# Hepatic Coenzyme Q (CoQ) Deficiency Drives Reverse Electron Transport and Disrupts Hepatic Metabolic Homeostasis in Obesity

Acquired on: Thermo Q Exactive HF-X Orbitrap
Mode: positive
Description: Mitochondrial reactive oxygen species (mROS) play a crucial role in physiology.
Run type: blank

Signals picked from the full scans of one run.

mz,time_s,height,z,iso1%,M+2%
343.004,854,1.7e4,-,-,-
181.974,854,1.6e4,-,-,-
245.079,854,1.2e4,-,-,-
144.951,855,2.0e4,-,-,-
138.092,855,1.8e4,-,-,-
175.986,855,1.4e4,-,-,-
210.110,855,1.2e4,-,-,-
209.102,856,1.3e4,-,-,-
114.067,856,8.7e3,-,-,-
224.129,857,1.5e4,-,-,-
239.998,857,8.2e3,-,-,-
304.937,859,1.7e4,-,-,-
401.174,859,1.7e4,-,-,-
223.116,859,1.3e4,-,-,-
70.066,859,1.3e4,-,-,-
194.887,860,3.8e4,-,-,-
206.067,860,1.8e4,-,-,-
394.301,860,1.7e4,-,-,-
114.114,860,1.7e4,-,-,-
399.347,860,1.7e4,-,-,-
226.108,860,1.5e4,-,-,-
322.898,860,1.3e4,-,-,-
239.089,860,1.2e4,-,-,-
368.841,862,1.7e4,-,-,-
79.019,862,1.5e4,-,-,-
170.926,862,1.5e4,-,-,-
196.181,862,1.4e4,-,-,-
416.869,862,1.3e4,-,-,-
146.165,862,1.3e4,-,-,-
158.097,862,1.2e4,-,-,-
244.191,862,1.0e4,-,-,-
278.938,863,1.5e4,-,-,-
310.132,863,1.4e4,-,-,-
486.838,863,1.2e4,-,-,-
371.164,864,3.3e4,-,-,-
115.089,864,1.9e4,-,-,-
229.236,864,1.5e4,-,-,-
266.106,864,1.5e4,-,-,-
298.111,864,1.3e4,-,-,-
239.071,864,1.3e4,-,-,-
